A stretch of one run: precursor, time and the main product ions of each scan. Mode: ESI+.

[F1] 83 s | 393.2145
ions <- data.frame(mz_array = c(347.1896, 355.1807, 375.2092, 334.2228, 149.0241, 391.2970, 208.0634, 235.0659, 81.0719, 230.1414, 257.0341, 251.0694, 86.0974, 221.1348, 257.0960, 141.0020, 268.0081, 330.1591),
  intensity_array = c(999, 669, 629, 589, 510, 510, 469, 449, 409, 399, 399, 389, 379, 369, 369, 360, 360, 360))

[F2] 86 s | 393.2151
ions <- data.frame(mz_array = c(329.1795, 347.1794, 168.1070, 360.1009, 327.1672, 351.0315, 209.9937, 275.1618, 124.1137, 205.1518, 234.8764, 308.1672, 124.0515, 337.8679, 374.2114, 353.0652, 194.1149, 256.9907),
  intensity_array = c(999, 982, 947, 947, 929, 859, 789, 754, 684, 684, 666, 666, 648, 648, 648, 631, 596, 596))

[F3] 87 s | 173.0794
ions <- data.frame(mz_array = c(173.0778, 148.0372, 113.9666, 131.9315, 89.9570, 150.9851, 160.9937, 112.9669, 162.0315, 125.9625, 126.0600, 167.9754, 116.0509, 153.9596, 170.0186, 143.1029, 143.9968, 130.0883),
  intensity_array = c(999, 263, 165, 129, 109, 109, 109, 104, 102, 97, 93, 88, 86, 84, 82, 79, 75, 72))

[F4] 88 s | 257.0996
ions <- data.frame(mz_array = c(257.0979, 242.1917, 107.0904, 152.9541, 209.9685, 149.1300, 215.9225, 239.1504, 121.0876, 150.9902, 163.0323, 177.9905, 107.0470, 160.0220, 144.0852, 232.9353, 239.0703, 184.0614),
  intensity_array = c(999, 140, 114, 104, 104, 101, 99, 99, 96, 96, 96, 93, 91, 91, 88, 86, 86, 83))

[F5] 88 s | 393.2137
ions <- data.frame(mz_array = c(393.2101, 275.1582, 355.1861, 149.0250, 347.1938, 230.1367, 357.2050, 327.1607, 391.2113, 248.1483, 110.1069, 126.0560, 359.2106, 257.0798, 266.9893, 248.0399, 375.1904, 389.2520),
  intensity_array = c(999, 303, 194, 183, 153, 137, 131, 124, 120, 118, 105, 96, 92, 89, 89, 87, 85, 85))

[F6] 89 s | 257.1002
ions <- data.frame(mz_array = c(257.1028, 137.9427, 141.9601, 180.0668, 217.0891, 111.0837, 178.9776, 235.0216, 111.9848, 189.0258, 120.0804, 181.0779, 221.9829, 164.1082, 250.0908, 171.1449, 233.9275, 170.9287),
  intensity_array = c(999, 177, 177, 177, 170, 148, 144, 144, 137, 137, 130, 130, 130, 123, 115, 112, 105, 101))

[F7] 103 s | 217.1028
ions <- data.frame(mz_array = c(217.1046, 144.0809, 173.0829, 145.0900, 95.0882, 159.0640, 147.9903, 202.1414, 121.1003, 166.9271, 193.1352, 119.0740, 136.9881, 151.9155, 164.1044, 173.1511, 118.0312, 170.9726),
  intensity_array = c(999, 232, 131, 68, 61, 58, 54, 54, 49, 49, 49, 45, 45, 45, 43, 36, 31, 18))

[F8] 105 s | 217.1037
ions <- data.frame(mz_array = c(217.1050, 144.0799, 95.9509, 199.1431, 187.9950, 157.0831, 105.0804),
  intensity_array = c(999, 441, 142, 142, 100, 97, 34))

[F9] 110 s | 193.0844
ions <- data.frame(mz_array = c(193.0838, 135.0425, 164.0266, 182.0497, 168.9772, 163.9710, 146.0307, 110.1014, 168.9506, 102.9707, 169.9718, 118.9429, 175.0871, 146.0878),
  intensity_array = c(999, 223, 176, 173, 166, 146, 130, 117, 117, 113, 103, 100, 67, 43))

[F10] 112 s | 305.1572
ions <- data.frame(mz_array = c(305.1575, 247.0977, 263.9010, 282.8876, 161.0786, 243.0197, 303.0855, 245.8932, 283.1474, 95.0847, 174.9839, 303.1264, 280.8774, 289.2703, 199.0023, 84.0810, 285.9426, 128.0681),
  intensity_array = c(999, 106, 106, 82, 78, 72, 72, 66, 62, 56, 56, 56, 54, 54, 50, 48, 48, 40))

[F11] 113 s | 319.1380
ions <- data.frame(mz_array = c(319.1371, 112.0400, 92.9022, 139.0407, 87.0780, 141.0740, 303.1366, 291.9572, 116.9620, 130.9351, 254.8388, 260.0018, 188.9261, 162.0137, 192.8824, 256.8788, 286.8734, 289.1289),
  intensity_array = c(999, 134, 107, 99, 88, 80, 80, 78, 75, 70, 70, 70, 67, 64, 64, 62, 62, 62))

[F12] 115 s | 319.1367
ions <- data.frame(mz_array = c(319.1336, 171.0930, 246.9052, 293.8965, 158.9797, 275.1091, 214.0625, 309.7201, 170.9098, 136.9486, 222.0791, 278.9521, 129.0536, 121.0602, 132.0773, 255.0322, 279.0363, 174.9052),
  intensity_array = c(999, 125, 122, 122, 117, 112, 104, 99, 96, 93, 91, 91, 88, 86, 86, 80, 73, 70))

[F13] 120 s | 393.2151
ions <- data.frame(mz_array = c(393.2128, 347.1891, 355.1945, 348.1889, 191.0536, 199.1697, 84.0487, 193.0327, 391.1957, 231.1653, 307.1792, 312.0278, 149.0298, 356.2039, 107.0847, 127.9915, 197.8704, 327.1610),
  intensity_array = c(999, 458, 141, 131, 123, 118, 112, 112, 112, 105, 99, 97, 94, 94, 92, 92, 92, 86))

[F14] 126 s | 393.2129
ions <- data.frame(mz_array = c(393.2100, 347.1898, 363.0494, 214.1243, 365.2015, 163.0462, 359.1813, 230.1548, 166.0956, 169.1190, 255.1290, 100.0756, 238.1223, 307.1703, 185.0334, 282.0807, 261.1313, 98.0966),
  intensity_array = c(999, 102, 82, 77, 68, 64, 64, 62, 59, 55, 55, 54, 54, 50, 47, 47, 46, 44))

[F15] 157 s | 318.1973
ions <- data.frame(mz_array = c(89.0606, 133.0860, 177.1124, 102.0692, 80.0559, 124.0807, 155.0988, 146.0953, 87.0453, 111.0730, 159.0943, 90.0644, 178.1162, 239.1511, 131.0692, 134.0914, 241.0985, 107.0693),
  intensity_array = c(999, 707, 191, 187, 144, 127, 107, 106, 95, 68, 60, 57, 54, 50, 50, 42, 26, 24))

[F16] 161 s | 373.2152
ions <- data.frame(mz_array = c(89.0606, 133.0861, 177.1132, 102.0668, 144.0797, 188.1050, 166.0882, 134.0894, 155.1044, 175.0967, 283.1733, 129.0617, 221.1395, 101.0587, 90.0648, 124.0849, 269.8851, 91.0595),
  intensity_array = c(999, 537, 326, 157, 108, 94, 77, 58, 56, 54, 51, 48, 39, 35, 33, 33, 32, 31))

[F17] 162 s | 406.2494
ions <- data.frame(mz_array = c(89.0608, 133.0864, 102.0688, 177.1132, 124.0814, 80.0559, 155.1008, 146.0950, 87.0459, 111.0730, 90.0634, 166.0895, 107.0716, 144.0768, 131.0714, 239.1504, 134.0909, 117.0909),
  intensity_array = c(999, 842, 262, 244, 211, 198, 165, 122, 105, 65, 63, 62, 54, 39, 33, 32, 30, 29))

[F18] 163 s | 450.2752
ions <- data.frame(mz_array = c(89.0610, 133.0874, 177.1130, 102.0688, 124.0816, 155.0997, 146.0943, 166.0905, 87.0451, 80.0556, 144.0777, 134.0919, 221.1404, 111.0751, 448.2368, 283.1752, 168.1046, 447.7305),
  intensity_array = c(999, 778, 334, 261, 229, 129, 117, 97, 95, 92, 67, 57, 50, 48, 48, 44, 35, 33))

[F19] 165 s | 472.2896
ions <- data.frame(mz_array = c(89.0606, 133.0875, 177.1139, 102.0686, 124.0824, 155.0998, 87.0463, 80.0556, 221.1386, 146.0938, 131.0712, 107.0704, 188.1045, 469.2507, 283.1722, 144.0777, 111.0736, 164.1062),
  intensity_array = c(999, 596, 306, 189, 168, 143, 135, 80, 80, 68, 46, 43, 43, 43, 41, 35, 35, 31))

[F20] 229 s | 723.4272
ions <- data.frame(mz_array = c(411.2509, 412.2559, 413.2640, 415.2791, 721.4377, 414.2718, 429.2645, 133.0830, 357.2888, 143.0880, 157.1032, 177.1086, 607.2733, 355.2631, 335.2173, 149.1313, 172.1341, 91.0570),
  intensity_array = c(999, 196, 124, 45, 34, 28, 24, 20, 20, 19, 19, 17, 17, 15, 14, 14, 12, 12))

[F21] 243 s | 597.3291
ions <- data.frame(mz_array = c(517.3719, 518.3757, 595.2696, 519.3799, 133.0876, 89.0624, 269.2138, 199.1525, 87.0448, 535.2598, 270.2164),
  intensity_array = c(999, 268, 122, 55, 31, 18, 17, 11, 11, 11, 11))

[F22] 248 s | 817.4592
ions <- data.frame(mz_array = c(737.5028, 738.5062, 739.5077, 733.5505, 734.5568, 740.5149, 89.0601, 716.5253, 732.5328, 133.0872),
  intensity_array = c(999, 391, 106, 37, 23, 19, 15, 14, 12, 11))

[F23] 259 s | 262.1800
ions <- data.frame(mz_array = c(262.1791, 244.1692, 229.1452, 245.1719, 173.0937, 160.0775, 146.0957, 188.1068, 223.9777, 134.0779, 165.1667, 174.0924, 230.1598, 199.0991, 156.0419, 236.0835, 131.0509, 189.1094),
  intensity_array = c(999, 552, 277, 158, 67, 56, 47, 44, 38, 36, 36, 34, 32, 32, 31, 30, 30, 25))

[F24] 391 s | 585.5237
ions <- data.frame(mz_array = c(585.5235, 311.3602, 283.3238, 583.5006, 89.0799, 312.3632, 133.1152, 284.3279, 441.3797, 87.0626, 81.0882, 413.3361, 177.1537, 95.1058, 584.0101, 200.2158, 131.1156, 171.1723),
  intensity_array = c(999, 102, 65, 48, 26, 25, 22, 17, 14, 12, 10, 9, 9, 8, 7, 7, 6, 5))

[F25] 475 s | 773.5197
ions <- data.frame(mz_array = c(773.5187, 227.2003, 171.1386, 283.2634, 771.5278, 117.0909, 199.1713, 173.1517, 214.1600, 115.1119, 98.9862, 233.1754, 81.0310, 176.1351, 311.2957, 175.1308, 95.0871, 185.1360),
  intensity_array = c(999, 241, 120, 70, 55, 53, 39, 34, 27, 22, 21, 16, 16, 16, 13, 12, 11, 10))

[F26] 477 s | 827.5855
ions <- data.frame(mz_array = c(827.5854, 227.2014, 171.1378, 228.2050, 310.2820, 309.2790, 824.6463, 823.6357, 283.2646, 825.6503, 172.1400, 255.2354, 311.2931, 367.3510, 545.3357, 312.2978, 95.0872, 143.1099),
  intensity_array = c(999, 136, 83, 54, 44, 42, 37, 30, 13, 13, 12, 11, 11, 8, 8, 6, 6, 6))

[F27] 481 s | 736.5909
ions <- data.frame(mz_array = c(227.2011, 736.5963, 171.1388, 228.2053, 283.2644, 255.2325, 199.1696, 311.2969, 284.2682, 143.1089, 172.1427, 229.2065, 117.0914, 271.2274, 175.1338),
  intensity_array = c(999, 282, 158, 154, 147, 81, 76, 29, 24, 21, 17, 17, 14, 11, 10))

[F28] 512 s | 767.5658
ions <- data.frame(mz_array = c(767.5653, 227.2007, 255.2321, 764.6201, 309.2777, 228.2036, 256.2356, 765.6251, 763.6094, 199.1703, 310.2841, 171.1405, 311.2966, 283.2646, 200.1748, 312.2969, 117.0909, 175.1330),
  intensity_array = c(999, 295, 284, 171, 171, 110, 92, 60, 52, 52, 48, 47, 46, 31, 25, 18, 15, 13))

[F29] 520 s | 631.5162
ions <- data.frame(mz_array = c(255.2322, 227.2014, 228.2052, 256.2365, 199.1702, 283.2646, 95.0862, 229.2074),
  intensity_array = c(999, 946, 137, 129, 20, 16, 13, 11))

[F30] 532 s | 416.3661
ions <- data.frame(mz_array = c(416.3659, 151.0762, 191.1087, 150.0686, 152.0803, 123.0824, 135.0807, 122.0744, 177.0921, 164.0834, 173.0974, 205.1237, 192.1131, 161.0608, 163.0786, 219.1349, 107.0505, 414.3853),
  intensity_array = c(999, 979, 176, 153, 125, 50, 48, 47, 39, 39, 34, 33, 27, 25, 23, 21, 18, 17))

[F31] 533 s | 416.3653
ions <- data.frame(mz_array = c(151.0757, 416.3656, 191.1073, 150.0680, 123.0802, 152.0799, 177.0912, 122.0726, 164.0851, 205.1240, 135.0813, 163.1116, 165.0915, 107.0497, 178.0948, 192.1064, 163.0732, 124.0868),
  intensity_array = c(999, 973, 133, 123, 121, 99, 62, 46, 35, 34, 34, 31, 26, 24, 18, 17, 17, 16))

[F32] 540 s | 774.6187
ions <- data.frame(mz_array = c(227.2010, 309.2791, 770.5845, 310.2830, 228.2045, 771.5841, 772.5908, 311.2883, 229.2083),
  intensity_array = c(999, 863, 182, 180, 161, 134, 31, 19, 17))

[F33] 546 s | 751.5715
ions <- data.frame(mz_array = c(751.5704, 227.1998, 283.2669, 748.6220, 255.2327, 228.2043, 749.6266, 256.2404, 469.3169, 284.2708, 309.2784, 117.0885, 310.2819, 748.5316, 229.2093),
  intensity_array = c(999, 51, 46, 23, 21, 20, 20, 16, 14, 13, 11, 8, 7, 6, 6))

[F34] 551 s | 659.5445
ions <- data.frame(mz_array = c(283.2632, 227.1997, 255.2300, 311.2954, 284.2667, 199.1735, 256.2391, 355.2620, 228.2032, 357.2773, 200.1740, 312.3062, 229.2078, 644.6349, 264.2661, 109.0997, 247.1670, 197.1400),
  intensity_array = c(999, 954, 361, 166, 147, 126, 66, 56, 50, 40, 34, 26, 26, 24, 22, 22, 19, 19))

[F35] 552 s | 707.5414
ions <- data.frame(mz_array = c(707.5422, 704.6019, 227.1966, 563.5158, 283.2726, 256.2316, 705.5143, 561.4999, 426.3514, 704.7265, 355.2571, 430.3358, 296.2923, 228.1993, 468.4682, 691.7751, 565.5048, 691.6253),
  intensity_array = c(999, 39, 37, 30, 25, 21, 20, 18, 17, 17, 17, 17, 17, 15, 15, 15, 14, 14))

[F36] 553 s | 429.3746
ions <- data.frame(mz_array = c(429.3702, 165.0896, 427.3898, 187.0958, 205.1215, 159.0793, 177.0920, 142.0765, 93.0719, 133.1009, 177.1255, 261.1823, 167.0827, 149.1007, 201.1296, 219.1384, 345.2816, 373.3077),
  intensity_array = c(999, 788, 205, 181, 157, 142, 127, 121, 109, 109, 106, 106, 103, 97, 97, 97, 97, 94))

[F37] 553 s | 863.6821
ions <- data.frame(mz_array = c(311.2952, 255.2325, 227.2012, 283.2636, 312.2999, 256.2363, 284.2682, 228.2039, 327.2892, 313.2994, 299.2580, 359.2880, 285.2709, 356.3268, 95.0875, 443.3806, 83.0856, 271.2242),
  intensity_array = c(999, 912, 894, 834, 256, 175, 161, 111, 26, 20, 19, 16, 16, 14, 14, 13, 13, 12))

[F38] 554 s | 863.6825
ions <- data.frame(mz_array = c(311.2955, 227.2006, 255.2319, 283.2632, 312.2969, 256.2375, 284.2679, 228.2036, 229.2089, 313.3033, 311.2492, 443.3769, 309.2818, 109.1052, 387.3205, 355.3235, 257.2360, 327.2815),
  intensity_array = c(999, 832, 500, 466, 171, 116, 107, 88, 26, 23, 15, 15, 14, 12, 12, 11, 11, 10))

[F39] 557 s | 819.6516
ions <- data.frame(mz_array = c(255.2316, 283.2627, 227.2000, 311.2936, 256.2365, 284.2670, 312.2964, 228.2041, 257.2404, 327.2851, 89.0603, 299.2584),
  intensity_array = c(999, 870, 426, 312, 163, 159, 78, 40, 15, 15, 13, 12))

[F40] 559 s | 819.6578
ions <- data.frame(mz_array = c(311.2953, 283.2640, 227.2013, 255.2327, 284.2677, 312.2980, 256.2358, 228.2048, 313.3040, 299.2582, 257.2425, 359.2811, 95.0870, 85.1034, 271.2318),
  intensity_array = c(999, 982, 978, 951, 213, 200, 175, 162, 24, 20, 15, 13, 12, 12, 11))

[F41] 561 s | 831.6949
ions <- data.frame(mz_array = c(283.2643, 311.2960, 312.3001, 284.2688, 227.2010, 827.6355, 828.6317, 255.2308, 81.0694, 829.6320, 228.2009, 313.3012),
  intensity_array = c(999, 780, 199, 148, 73, 45, 25, 23, 16, 15, 13, 13))

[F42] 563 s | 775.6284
ions <- data.frame(mz_array = c(255.2322, 283.2642, 227.2007, 311.2941, 284.2654, 256.2344, 228.2046, 312.2984, 285.2695, 257.2397, 311.2481, 612.5934, 269.1139, 255.2739, 308.2829),
  intensity_array = c(999, 914, 547, 488, 268, 190, 109, 92, 38, 33, 14, 12, 11, 11, 10))

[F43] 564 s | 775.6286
ions <- data.frame(mz_array = c(255.2317, 311.2927, 227.2007, 283.2632, 256.2345, 284.2657, 228.2045, 312.2948, 313.3027, 285.2721, 165.0918, 300.2669, 257.2351, 255.1713, 299.2544, 157.1295, 450.4347, 177.1393),
  intensity_array = c(999, 866, 845, 839, 151, 150, 115, 69, 33, 24, 20, 17, 16, 13, 13, 13, 12, 11))

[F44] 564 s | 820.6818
ions <- data.frame(mz_array = c(820.6929, 255.2299, 311.2968, 283.2621, 227.2001, 309.2784, 818.6627, 256.2363, 228.2038, 312.2942, 81.0705, 195.0379, 355.3297, 87.0422, 253.2178, 310.2824, 290.2163, 805.3488),
  intensity_array = c(999, 819, 489, 447, 390, 200, 161, 144, 125, 108, 77, 60, 55, 52, 50, 50, 49, 48))

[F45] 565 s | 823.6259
ions <- data.frame(mz_array = c(823.6264, 820.6902, 821.6860, 255.2336, 227.1990, 311.2989, 283.2589, 228.2045, 312.2919, 284.2794, 159.0878, 683.3353, 820.7789, 820.9357, 282.2490, 658.1384, 82.0669, 256.2377),
  intensity_array = c(999, 281, 137, 69, 66, 43, 34, 32, 27, 12, 12, 10, 10, 9, 9, 8, 8, 8))

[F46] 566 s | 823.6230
ions <- data.frame(mz_array = c(823.6285, 820.6897, 821.6840, 283.2633, 227.2006, 255.2290, 311.2969, 228.2094, 819.6698, 125.1258, 821.7924, 821.5119, 256.2374, 283.1758, 313.2953, 551.3528, 287.7677, 166.0960),
  intensity_array = c(999, 208, 68, 55, 43, 42, 35, 30, 26, 21, 19, 18, 17, 16, 15, 15, 15, 14))

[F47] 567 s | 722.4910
ions <- data.frame(mz_array = c(663.4503, 495.2632, 439.2042, 664.4577, 551.3301, 327.0787, 496.2680, 607.3936, 251.0453, 665.4661, 608.4014, 383.1387, 440.2091, 252.0446, 704.6945, 384.1445, 685.4575, 423.8337),
  intensity_array = c(999, 837, 606, 464, 365, 326, 313, 209, 140, 116, 91, 89, 85, 75, 70, 65, 63, 62))

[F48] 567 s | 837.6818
ions <- data.frame(mz_array = c(837.6772, 311.2922, 227.1963, 312.3031, 553.4113, 189.0816, 269.2472, 641.4703, 283.2679, 822.7711, 833.4731, 705.2945, 735.6213, 139.1081, 835.0757, 661.4372, 680.4659, 509.3768),
  intensity_array = c(999, 77, 32, 25, 17, 16, 14, 14, 13, 13, 12, 12, 12, 10, 9, 8, 8, 7))

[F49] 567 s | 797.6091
ions <- data.frame(mz_array = c(797.6094, 255.2336, 256.2332, 309.2813, 312.2982, 310.2893, 793.6940, 137.0946, 795.6374, 795.5242, 569.4004, 795.7573, 208.1301, 340.3294, 721.9034, 578.0459, 88.0786, 197.0832),
  intensity_array = c(999, 65, 23, 19, 18, 17, 13, 11, 10, 10, 10, 9, 8, 8, 8, 8, 8, 8))

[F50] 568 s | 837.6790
ions <- data.frame(mz_array = c(837.6788, 312.2948, 311.3000, 834.7175, 283.2642, 255.2340, 833.6202, 553.4021, 472.3558, 227.2010, 640.4529, 509.5219, 559.3872, 833.7214, 553.4460, 458.3044, 820.1714, 203.1258),
  intensity_array = c(999, 34, 16, 13, 12, 11, 11, 10, 8, 8, 8, 8, 8, 8, 7, 7, 7, 6))

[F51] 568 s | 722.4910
ions <- data.frame(mz_array = c(663.4512, 439.2043, 495.2630, 664.4587, 607.3957, 327.0814, 496.2648, 551.3237, 251.0484, 383.1408, 440.2060, 665.4537, 664.3970, 308.2850, 552.3397, 313.3293, 685.4374, 363.1996),
  intensity_array = c(999, 799, 742, 494, 353, 337, 315, 217, 187, 183, 140, 134, 83, 79, 75, 68, 65, 60))

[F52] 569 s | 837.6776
ions <- data.frame(mz_array = c(837.6779, 311.3011, 312.3014, 553.4166, 276.0401, 117.0902, 834.7185, 834.7656, 329.0761, 340.3229, 826.2856, 618.0678, 269.2510, 421.3273, 809.0986, 445.2781, 835.1859, 835.5914),
  intensity_array = c(999, 44, 34, 14, 11, 10, 10, 9, 9, 9, 9, 9, 8, 8, 8, 8, 8, 8))

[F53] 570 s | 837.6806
ions <- data.frame(mz_array = c(837.6803, 311.2978, 835.6541, 283.2671, 834.7209, 312.2979, 147.0627, 833.7329, 270.2519, 284.2675, 835.4418, 412.3063, 227.2057, 835.5078, 189.1623, 199.1478, 554.4116, 614.4221),
  intensity_array = c(999, 46, 28, 25, 21, 20, 18, 16, 15, 13, 12, 12, 12, 10, 10, 10, 8, 7))

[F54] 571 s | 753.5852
ions <- data.frame(mz_array = c(753.5849, 255.2305, 311.2933, 309.2788, 750.6420, 749.6127, 173.1514),
  intensity_array = c(999, 15, 9, 7, 7, 6, 5))

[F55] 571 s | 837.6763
ions <- data.frame(mz_array = c(837.6768, 311.2888, 835.6149, 833.7565, 835.5592, 553.4072, 834.7101, 312.2975, 297.2947, 834.6617, 835.7145, 817.1939, 269.2412, 270.2448, 444.3175, 781.6552, 227.2000, 831.4526),
  intensity_array = c(999, 34, 27, 22, 22, 21, 16, 16, 15, 14, 14, 14, 11, 11, 11, 11, 10, 10))

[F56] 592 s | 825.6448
ions <- data.frame(mz_array = c(825.6427, 284.2667, 283.2630, 823.0833, 569.3985, 822.6550, 821.6889, 117.0910, 823.5634),
  intensity_array = c(999, 18, 15, 11, 9, 8, 6, 6, 6))

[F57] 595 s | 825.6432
ions <- data.frame(mz_array = c(825.6430, 283.2643, 821.7063, 284.2632, 822.6985, 569.3933, 822.2338, 823.5845, 285.2773),
  intensity_array = c(999, 44, 10, 10, 6, 6, 5, 5, 5))

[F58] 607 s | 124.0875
ions <- data.frame(mz_array = c(124.0877, 107.0584),
  intensity_array = c(999, 36))

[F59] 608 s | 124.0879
ions <- data.frame(mz_array = c(124.0889, 83.0623, 107.0597),
  intensity_array = c(999, 36, 35))

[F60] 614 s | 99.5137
ions <- data.frame(mz_array = c(97.0108, 88.0073, 87.0064, 74.9371, 98.0074, 96.1117, 78.9991),
  intensity_array = c(999, 194, 170, 134, 128, 77, 63))

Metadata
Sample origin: Homo sapiens
MS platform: maXis
Run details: extract: 90% ethanol; material: feces (swab extract); method: RP C18 LC-MS/MS positive, maXis qTOF
Title: AMG 500 antibiotics 09222016
